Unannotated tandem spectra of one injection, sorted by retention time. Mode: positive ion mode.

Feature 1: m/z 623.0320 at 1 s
x=623.031 y=100
x=540.006 y=99
x=477.989 y=40
x=558.018 y=34
x=475.994 y=23
x=393.969 y=22
x=455.986 y=18
x=413.980 y=13
x=541.007 y=13
x=331.955 y=12
x=415.972 y=11
x=289.945 y=8
x=351.957 y=8
x=457.982 y=7
x=353.955 y=5
x=478.984 y=5
x=269.937 y=5
x=291.942 y=5
x=287.948 y=5
x=395.969 y=4
x=559.025 y=4
x=333.950 y=4
x=371.966 y=4

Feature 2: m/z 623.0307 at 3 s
x=540.006 y=100
x=623.032 y=97
x=477.988 y=41
x=558.016 y=34
x=393.970 y=24
x=475.992 y=23
x=455.985 y=20
x=413.979 y=16
x=415.972 y=15
x=331.954 y=13
x=541.010 y=12
x=351.962 y=10
x=457.982 y=8
x=478.982 y=7
x=289.944 y=6
x=329.957 y=5
x=290.927 y=5
x=373.967 y=5
x=352.945 y=5
x=353.956 y=5
x=291.937 y=5
x=559.015 y=4
x=333.951 y=4
x=395.967 y=4
x=391.981 y=4
x=287.950 y=4
x=125.993 y=4
x=456.993 y=4

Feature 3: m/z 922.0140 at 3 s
x=922.016 y=100
x=790.008 y=5
x=789.966 y=4
x=301.153 y=4
x=497.007 y=3
x=622.029 y=3
x=644.006 y=3
x=677.895 y=3
x=538.328 y=3
x=304.283 y=2
x=430.883 y=2
x=565.973 y=2
x=670.738 y=2

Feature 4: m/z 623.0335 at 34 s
x=540.005 y=100
x=623.033 y=85
x=477.990 y=36
x=558.015 y=34
x=393.971 y=26
x=475.995 y=23
x=455.990 y=21
x=413.976 y=18
x=331.955 y=12
x=541.011 y=12
x=415.974 y=11
x=351.955 y=9
x=289.946 y=8
x=457.981 y=7
x=287.945 y=5
x=125.992 y=5
x=478.988 y=5
x=349.961 y=5
x=411.981 y=5
x=333.947 y=4
x=373.964 y=4
x=353.953 y=4
x=291.938 y=4
x=311.949 y=4
x=559.023 y=4
x=476.992 y=4
x=416.958 y=4
x=290.926 y=4

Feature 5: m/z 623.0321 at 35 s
x=540.007 y=100
x=623.032 y=86
x=477.988 y=41
x=558.019 y=36
x=475.992 y=24
x=455.987 y=22
x=393.971 y=22
x=331.955 y=15
x=413.977 y=14
x=415.975 y=14
x=541.011 y=13
x=351.961 y=10
x=289.948 y=7
x=457.984 y=7
x=349.967 y=6
x=333.949 y=6
x=291.938 y=5
x=290.929 y=5
x=373.959 y=5
x=329.959 y=5
x=559.013 y=5
x=353.960 y=5
x=395.960 y=5
x=125.994 y=4
x=204.976 y=4
x=494.009 y=4
x=274.930 y=4
x=352.945 y=4

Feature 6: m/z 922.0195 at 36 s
x=922.018 y=100
x=280.093 y=6
x=565.962 y=4
x=391.085 y=4
x=789.987 y=4
x=634.985 y=3
x=169.980 y=3
x=460.440 y=3
x=525.933 y=3
x=475.934 y=3

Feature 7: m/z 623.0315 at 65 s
x=540.007 y=100
x=623.033 y=95
x=477.989 y=40
x=558.018 y=36
x=475.994 y=24
x=393.970 y=23
x=455.989 y=21
x=413.978 y=17
x=415.969 y=16
x=331.956 y=14
x=541.005 y=10
x=351.958 y=8
x=457.984 y=8
x=289.943 y=6
x=478.986 y=6
x=333.951 y=5
x=353.957 y=5
x=287.949 y=5
x=395.965 y=5
x=352.947 y=5
x=311.945 y=4
x=125.994 y=4
x=291.937 y=4
x=269.937 y=4
x=290.927 y=4
x=559.018 y=4
x=274.934 y=4
x=373.965 y=4

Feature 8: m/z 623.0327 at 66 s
x=623.032 y=100
x=540.007 y=96
x=477.989 y=37
x=558.018 y=33
x=393.970 y=22
x=475.993 y=21
x=455.986 y=17
x=413.978 y=15
x=415.972 y=13
x=541.012 y=12
x=331.955 y=10
x=351.958 y=8
x=457.984 y=7
x=289.945 y=7
x=353.955 y=6
x=559.012 y=5
x=478.992 y=5
x=333.947 y=5
x=269.939 y=4
x=329.957 y=4
x=291.941 y=4
x=395.962 y=4
x=204.977 y=4
x=494.001 y=3
x=411.983 y=3
x=539.875 y=3
x=414.970 y=3

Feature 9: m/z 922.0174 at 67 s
x=922.014 y=100
x=789.993 y=5
x=301.129 y=3
x=565.945 y=3
x=358.935 y=2
x=519.858 y=2

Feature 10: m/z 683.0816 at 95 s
x=622.025 y=100
x=623.022 y=15
x=540.014 y=12
x=624.009 y=5
x=558.019 y=5
x=427.042 y=4
x=393.962 y=4
x=527.114 y=4
x=622.973 y=4

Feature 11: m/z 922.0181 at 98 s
x=922.015 y=100
x=301.134 y=5
x=115.030 y=4
x=789.931 y=3
x=240.902 y=3
x=751.901 y=3

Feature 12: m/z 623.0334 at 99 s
x=540.007 y=100
x=623.031 y=98
x=477.989 y=40
x=558.017 y=34
x=393.970 y=27
x=455.987 y=23
x=475.992 y=23
x=415.973 y=16
x=413.977 y=16
x=331.954 y=15
x=541.010 y=14
x=351.961 y=12
x=289.944 y=9
x=457.981 y=7
x=287.948 y=6
x=269.941 y=5
x=290.932 y=5
x=333.949 y=5
x=329.956 y=5
x=373.960 y=5
x=291.942 y=4
x=478.983 y=4
x=267.943 y=4
x=245.938 y=4
x=353.960 y=4
x=352.946 y=4
x=395.970 y=4
x=292.924 y=3

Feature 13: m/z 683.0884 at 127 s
x=622.024 y=100
x=623.027 y=23
x=621.932 y=18
x=457.980 y=7
x=540.008 y=6
x=131.004 y=5

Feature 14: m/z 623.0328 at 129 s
x=540.007 y=100
x=623.033 y=83
x=477.988 y=38
x=558.018 y=29
x=475.993 y=23
x=455.986 y=21
x=393.972 y=20
x=415.972 y=13
x=331.954 y=13
x=413.975 y=13
x=541.009 y=11
x=351.958 y=9
x=457.986 y=6
x=289.944 y=6
x=291.939 y=5
x=478.983 y=5
x=353.956 y=5
x=269.938 y=5
x=373.968 y=5
x=329.958 y=5
x=287.941 y=5
x=333.950 y=4
x=559.025 y=4
x=125.992 y=4
x=391.975 y=4
x=395.965 y=4
x=290.929 y=4
x=352.945 y=3

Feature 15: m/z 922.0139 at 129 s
x=922.013 y=100
x=677.985 y=3
x=302.003 y=2
x=601.830 y=2

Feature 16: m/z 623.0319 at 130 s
x=540.005 y=100
x=623.032 y=95
x=477.987 y=39
x=558.019 y=33
x=393.969 y=24
x=475.993 y=22
x=455.985 y=21
x=413.977 y=19
x=415.972 y=14
x=541.003 y=11
x=331.952 y=9
x=457.987 y=9
x=351.959 y=8
x=289.942 y=7
x=353.959 y=6
x=478.987 y=6
x=373.956 y=5
x=125.992 y=5
x=269.940 y=5
x=290.926 y=5
x=559.023 y=5
x=287.950 y=5
x=291.942 y=4
x=329.955 y=4
x=311.947 y=4
x=292.928 y=4
x=352.942 y=4
x=333.952 y=4

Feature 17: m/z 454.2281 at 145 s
x=184.075 y=100
x=104.111 y=19
x=411.220 y=14
x=124.999 y=11
x=154.125 y=10
x=104.086 y=8
x=155.130 y=6
x=185.075 y=6
x=341.064 y=5
x=109.108 y=4
x=172.135 y=4
x=393.134 y=4

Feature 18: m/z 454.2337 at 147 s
x=184.075 y=100
x=104.111 y=19
x=411.225 y=15
x=185.073 y=13
x=393.201 y=9
x=352.154 y=8
x=258.110 y=6
x=133.101 y=6

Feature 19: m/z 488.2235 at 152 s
x=184.075 y=100
x=104.109 y=17
x=488.227 y=13
x=185.080 y=5
x=445.150 y=5
x=139.113 y=4
x=259.157 y=4
x=167.105 y=4
x=286.952 y=4
x=301.049 y=4
x=470.194 y=3

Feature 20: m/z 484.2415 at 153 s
x=184.075 y=100
x=466.226 y=13
x=104.103 y=12
x=283.165 y=6
x=152.061 y=6
x=467.227 y=5
x=212.131 y=5
x=209.098 y=5
x=482.235 y=5
x=321.124 y=5
x=370.913 y=5

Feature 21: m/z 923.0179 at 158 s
x=301.073 y=100
x=923.019 y=23
x=301.018 y=12
x=302.077 y=9
x=303.081 y=8
x=789.961 y=4
x=279.111 y=3
x=622.028 y=3
x=279.086 y=2
x=302.020 y=2
x=677.978 y=2
x=301.138 y=2

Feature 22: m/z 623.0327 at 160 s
x=540.005 y=100
x=623.032 y=93
x=477.989 y=43
x=558.018 y=33
x=393.967 y=21
x=475.994 y=21
x=455.987 y=18
x=413.977 y=18
x=541.008 y=15
x=415.972 y=14
x=331.950 y=11
x=351.961 y=9
x=289.943 y=7
x=457.982 y=6
x=291.940 y=6
x=478.994 y=5
x=290.928 y=5
x=352.943 y=5
x=353.956 y=4
x=287.945 y=4
x=333.949 y=4
x=329.956 y=4
x=416.962 y=4
x=269.935 y=4
x=373.965 y=4
x=559.023 y=3
x=274.932 y=3
x=395.953 y=3

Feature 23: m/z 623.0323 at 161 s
x=540.006 y=100
x=623.032 y=94
x=477.989 y=40
x=558.014 y=35
x=475.993 y=26
x=393.970 y=25
x=455.990 y=23
x=413.974 y=20
x=415.969 y=14
x=541.009 y=12
x=331.951 y=12
x=351.960 y=10
x=289.944 y=9
x=457.986 y=6
x=269.942 y=5
x=373.963 y=5
x=329.954 y=5
x=287.947 y=5
x=309.952 y=5
x=290.925 y=5
x=353.953 y=5
x=291.940 y=5
x=333.945 y=5
x=411.986 y=5
x=416.968 y=4
x=478.983 y=4
x=247.929 y=4
x=395.961 y=4

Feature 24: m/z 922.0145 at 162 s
x=922.016 y=100
x=301.074 y=81
x=302.076 y=13
x=301.027 y=10
x=303.079 y=7
x=302.050 y=6
x=104.094 y=4
x=104.111 y=4
x=789.958 y=4
x=658.980 y=3
x=790.979 y=3
x=226.024 y=3

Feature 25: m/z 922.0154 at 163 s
x=922.005 y=100
x=301.073 y=47
x=303.076 y=12
x=302.076 y=7
x=789.986 y=5
x=226.021 y=4
x=104.108 y=3
x=677.869 y=3
x=545.960 y=3
x=677.996 y=3
x=319.939 y=3
x=319.091 y=3
x=452.480 y=3

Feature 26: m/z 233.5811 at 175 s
x=184.075 y=100
x=189.045 y=51
x=125.002 y=51
x=227.059 y=37
x=181.025 y=33
x=171.032 y=19
x=201.045 y=19
x=209.051 y=15
x=216.980 y=14
x=190.964 y=12
x=215.061 y=12
x=207.052 y=12
x=219.059 y=10
x=228.063 y=8
x=185.084 y=8
x=231.058 y=7
x=217.079 y=7
x=199.067 y=7
x=153.022 y=6
x=149.016 y=6
x=124.960 y=6
x=191.041 y=5
x=228.969 y=5
x=104.110 y=5
x=131.004 y=5
x=193.045 y=5
x=197.046 y=5
x=198.967 y=5

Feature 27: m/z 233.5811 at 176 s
x=184.073 y=100
x=125.003 y=73
x=227.059 y=72
x=189.044 y=67
x=181.026 y=35
x=190.958 y=25
x=104.108 y=19
x=185.077 y=18
x=201.036 y=16
x=207.058 y=14
x=171.032 y=14
x=206.977 y=13
x=217.061 y=13
x=216.975 y=12
x=209.043 y=10
x=98.985 y=10
x=219.069 y=9
x=149.003 y=9
x=182.026 y=8
x=124.975 y=8
x=190.047 y=8
x=227.018 y=8
x=199.063 y=7
x=231.048 y=7
x=161.027 y=6
x=225.040 y=6
x=193.043 y=6
x=154.931 y=6

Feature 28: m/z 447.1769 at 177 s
x=391.106 y=100
x=184.074 y=41
x=104.110 y=25
x=267.125 y=23
x=267.107 y=17
x=245.145 y=16
x=428.202 y=15
x=391.022 y=11
x=146.985 y=8
x=211.081 y=7
x=249.055 y=7
x=392.095 y=7
x=301.099 y=7
x=407.078 y=7
x=429.006 y=7
x=348.981 y=6
x=146.957 y=6
x=102.057 y=6
x=429.201 y=6
x=104.093 y=6
x=224.947 y=6
x=338.132 y=6
x=294.022 y=5
x=125.003 y=5
x=150.094 y=5
x=272.021 y=5
x=384.170 y=5
x=248.084 y=5

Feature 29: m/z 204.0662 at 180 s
x=162.057 y=100
x=163.062 y=16
x=144.043 y=14
x=116.052 y=9
x=204.067 y=3
x=134.063 y=3
x=190.051 y=2
x=170.028 y=2
x=172.950 y=2
x=173.053 y=2

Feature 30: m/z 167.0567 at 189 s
x=133.018 y=100
x=151.021 y=95
x=153.014 y=34

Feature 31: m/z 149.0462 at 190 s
x=133.017 y=100
x=115.011 y=48

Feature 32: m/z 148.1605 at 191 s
x=133.018 y=100
x=126.131 y=49
x=95.092 y=48
x=96.088 y=33
x=135.121 y=32
x=115.007 y=28
x=109.106 y=25
x=120.988 y=21

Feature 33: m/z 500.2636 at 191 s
x=184.074 y=100
x=104.110 y=22
x=450.227 y=12
x=267.165 y=4
x=185.076 y=4
x=377.059 y=3
x=243.010 y=2
x=451.227 y=2
x=124.991 y=2
x=432.211 y=2
x=222.121 y=2
x=451.176 y=2
x=232.081 y=2

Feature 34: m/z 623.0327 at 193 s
x=540.006 y=100
x=623.030 y=98
x=477.990 y=40
x=558.019 y=40
x=393.971 y=26
x=475.996 y=22
x=455.987 y=18
x=413.974 y=15
x=415.969 y=14
x=331.951 y=13
x=541.009 y=13
x=351.957 y=10
x=289.940 y=9
x=353.956 y=7
x=290.927 y=6
x=559.023 y=6
x=395.967 y=6
x=457.976 y=5
x=373.966 y=5
x=269.939 y=5
x=311.948 y=5
x=329.955 y=5
x=287.947 y=5
x=125.994 y=5
x=478.987 y=5
x=333.950 y=4
x=416.955 y=4
x=292.925 y=4

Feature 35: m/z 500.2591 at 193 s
x=184.075 y=100
x=104.110 y=18
x=450.227 y=12
x=185.079 y=7
x=451.222 y=5
x=267.161 y=4
x=258.112 y=4
x=125.002 y=4
x=124.986 y=3
x=199.036 y=3
x=432.213 y=3
x=450.156 y=2

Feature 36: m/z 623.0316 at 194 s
x=540.006 y=100
x=623.033 y=88
x=477.989 y=40
x=558.016 y=31
x=475.993 y=26
x=393.969 y=23
x=455.987 y=18
x=413.974 y=16
x=415.975 y=15
x=331.954 y=14
x=541.007 y=11
x=351.961 y=8
x=289.945 y=8
x=457.983 y=7
x=329.953 y=5
x=287.946 y=5
x=478.984 y=5
x=291.937 y=5
x=333.950 y=4
x=353.961 y=4
x=395.971 y=4
x=204.975 y=4
x=411.981 y=4
x=373.969 y=4
x=352.948 y=3
x=290.927 y=3
x=247.934 y=3
x=416.962 y=3

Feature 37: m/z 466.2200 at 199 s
x=184.075 y=100
x=104.108 y=17
x=466.218 y=10
x=163.111 y=7
x=227.130 y=7
x=157.095 y=6
x=185.078 y=6
x=281.139 y=6
x=184.021 y=4
x=448.221 y=4
x=258.091 y=4
x=126.005 y=4
x=271.080 y=3
x=125.010 y=3
x=282.138 y=3
x=249.045 y=3
x=389.141 y=3
x=97.058 y=3
x=155.112 y=3
x=361.076 y=3
x=98.988 y=2
x=123.952 y=2
x=284.122 y=2
x=135.091 y=2
x=409.918 y=2

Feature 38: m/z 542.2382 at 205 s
x=184.074 y=100
x=104.109 y=17
x=185.080 y=11
x=157.103 y=9
x=367.199 y=9
x=225.134 y=8
x=295.187 y=8
x=349.222 y=8
x=253.203 y=7
x=421.128 y=7
x=241.084 y=7
x=347.208 y=7
x=215.145 y=6
x=105.040 y=6
x=337.119 y=6
x=367.234 y=6
x=371.139 y=6
x=462.226 y=6
x=108.011 y=6
x=269.146 y=6
x=224.113 y=6
x=289.183 y=6
x=522.178 y=6
x=542.239 y=6
x=147.980 y=6
x=241.109 y=6
x=225.172 y=5
x=300.138 y=5

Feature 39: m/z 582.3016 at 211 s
x=184.074 y=100
x=104.109 y=19
x=582.306 y=10
x=185.074 y=8
x=184.029 y=6
x=258.108 y=4
x=105.111 y=3
x=570.240 y=3
x=564.309 y=3
x=568.337 y=2
x=558.024 y=2
x=455.199 y=2
x=148.004 y=2

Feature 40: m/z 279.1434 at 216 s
x=137.048 y=100
x=153.043 y=50
x=154.044 y=19
x=205.098 y=17
x=154.028 y=15
x=206.111 y=9
x=159.093 y=9
x=259.050 y=8
x=136.018 y=8
x=183.093 y=8
x=184.079 y=8
x=129.074 y=8
x=138.041 y=7
x=173.144 y=7
x=186.048 y=7
x=179.088 y=7
x=151.082 y=6
x=163.134 y=6
x=175.073 y=6
x=178.075 y=6
x=110.032 y=6
x=149.018 y=5
x=137.099 y=5
x=224.071 y=5
x=233.145 y=5

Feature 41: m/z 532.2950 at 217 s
x=335.234 y=100
x=126.023 y=59
x=460.257 y=53
x=208.066 y=52
x=184.072 y=44
x=317.228 y=41
x=227.146 y=35
x=209.130 y=29
x=253.162 y=26
x=336.238 y=26
x=353.234 y=25
x=461.252 y=24
x=211.148 y=23
x=225.165 y=22
x=227.117 y=18
x=351.234 y=18
x=199.145 y=17
x=478.227 y=17
x=185.132 y=17
x=148.007 y=17
x=479.250 y=16
x=333.224 y=15
x=223.156 y=14
x=175.113 y=14
x=249.166 y=14
x=157.103 y=13
x=291.218 y=13
x=229.156 y=13

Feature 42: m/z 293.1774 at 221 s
x=184.073 y=100
x=104.111 y=19
x=104.101 y=18
x=258.104 y=11
x=185.079 y=10
x=153.042 y=10
x=123.081 y=6
x=137.051 y=6
x=160.132 y=6
x=179.105 y=5
x=238.038 y=5
x=207.066 y=5
x=184.009 y=4
x=109.102 y=4
x=165.132 y=4
x=181.124 y=4
x=106.114 y=4
x=168.155 y=4
x=132.087 y=4
x=164.072 y=4
x=187.996 y=4
x=213.094 y=4
x=234.128 y=4
x=288.168 y=4

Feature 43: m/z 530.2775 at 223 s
x=184.075 y=100
x=351.230 y=38
x=460.251 y=33
x=208.064 y=31
x=335.238 y=27
x=333.215 y=27
x=209.134 y=26
x=476.253 y=25
x=104.110 y=25
x=228.148 y=20
x=369.241 y=19
x=458.236 y=19
x=199.149 y=17
x=126.024 y=16
x=227.136 y=16
x=209.088 y=15
x=352.231 y=15
x=197.124 y=14
x=223.151 y=14
x=317.222 y=14
x=225.163 y=13
x=336.231 y=13
x=121.103 y=13
x=334.227 y=13
x=124.998 y=12
x=185.079 y=12
x=494.258 y=12
x=208.036 y=12

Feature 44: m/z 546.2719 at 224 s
x=184.074 y=100
x=349.214 y=24
x=492.249 y=17
x=208.062 y=16
x=331.208 y=16
x=333.222 y=13
x=424.218 y=12
x=448.251 y=12
x=199.149 y=11
x=367.220 y=11
x=126.027 y=11
x=227.143 y=11
x=458.224 y=10
x=253.187 y=10
x=208.037 y=10
x=494.240 y=10
x=225.169 y=9
x=510.221 y=9
x=474.226 y=9
x=211.155 y=9
x=448.220 y=9
x=269.196 y=8
x=460.241 y=8
x=235.152 y=8
x=183.121 y=8
x=104.111 y=8
x=225.137 y=7
x=237.157 y=7

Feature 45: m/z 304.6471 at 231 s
x=184.073 y=100
x=287.121 y=31
x=240.097 y=26
x=269.105 y=18
x=288.188 y=17
x=216.980 y=17
x=104.109 y=15
x=271.124 y=15
x=247.086 y=15
x=185.077 y=12
x=125.001 y=11
x=229.077 y=10
x=218.004 y=9
x=283.126 y=8
x=258.043 y=8
x=135.121 y=8
x=229.151 y=7
x=285.104 y=6
x=215.088 y=6
x=272.122 y=6
x=254.981 y=6
x=276.113 y=6
x=273.008 y=6
x=288.098 y=6
x=199.979 y=5
x=163.117 y=5
x=248.066 y=5
x=231.083 y=5

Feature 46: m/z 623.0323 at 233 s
x=540.006 y=100
x=623.032 y=95
x=477.989 y=37
x=558.018 y=34
x=393.970 y=24
x=475.995 y=23
x=455.987 y=18
x=415.974 y=14
x=413.977 y=13
x=541.007 y=11
x=331.954 y=11
x=351.961 y=8
x=289.944 y=7
x=457.987 y=7
x=478.987 y=5
x=287.948 y=5
x=559.024 y=5
x=373.961 y=4
x=353.955 y=4
x=291.940 y=4
x=395.968 y=4

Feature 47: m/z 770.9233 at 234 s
x=496.271 y=100
x=478.261 y=55
x=514.281 y=50
x=497.274 y=30
x=460.251 y=27
x=335.236 y=19
x=515.285 y=17
x=479.264 y=16
x=498.273 y=11
x=353.247 y=9
x=461.255 y=7
x=480.263 y=6
x=336.240 y=5
x=516.282 y=5
x=371.254 y=3
x=462.257 y=3
x=499.273 y=3
x=378.171 y=2
x=354.251 y=2
x=317.226 y=2

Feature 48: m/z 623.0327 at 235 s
x=540.007 y=100
x=623.033 y=98
x=477.989 y=37
x=558.017 y=30
x=475.995 y=25
x=393.968 y=19
x=455.986 y=17
x=413.977 y=16
x=415.972 y=13
x=331.954 y=12
x=541.007 y=11
x=289.944 y=7
x=457.983 y=7
x=351.960 y=6
x=353.953 y=5
x=478.992 y=4
x=287.947 y=4
x=125.992 y=4
x=373.962 y=4
x=329.955 y=4
x=290.925 y=4

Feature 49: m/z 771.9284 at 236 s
x=462.265 y=100
x=480.276 y=43
x=498.286 y=28
x=463.269 y=26
x=337.251 y=16
x=481.280 y=11
x=516.298 y=11
x=499.291 y=7
x=464.268 y=7
x=478.262 y=4
x=338.255 y=4
x=514.283 y=3
x=517.301 y=3
x=482.276 y=3
x=319.242 y=3
x=496.270 y=2
x=500.288 y=2
x=460.252 y=2

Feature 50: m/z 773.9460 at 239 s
x=462.265 y=100
x=480.276 y=40
x=463.269 y=29
x=498.286 y=28
x=337.251 y=15
x=481.279 y=12
x=516.297 y=10
x=464.267 y=9
x=499.289 y=8
x=338.255 y=4
x=482.276 y=3
x=517.299 y=3
x=319.241 y=2
x=500.288 y=2

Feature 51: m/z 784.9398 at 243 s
x=538.281 y=100
x=462.267 y=95
x=480.277 y=36
x=539.284 y=30
x=463.271 y=28
x=520.269 y=24
x=498.286 y=21
x=337.254 y=17
x=481.279 y=12
x=464.266 y=11
x=502.262 y=11
x=413.263 y=10
x=516.297 y=8
x=540.279 y=7
x=499.287 y=7
x=521.272 y=6
x=395.257 y=6
x=338.254 y=5
x=482.279 y=4
x=319.239 y=3
x=484.248 y=3
x=517.303 y=3
x=503.267 y=3
x=522.276 y=3
x=414.266 y=3
x=500.296 y=3
x=498.198 y=3
x=465.268 y=3

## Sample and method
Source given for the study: animalia
Acquired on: maXis
Preparation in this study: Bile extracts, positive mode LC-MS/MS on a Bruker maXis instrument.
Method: positive mode LC-MS/MS, maXis
Material: bile
Study: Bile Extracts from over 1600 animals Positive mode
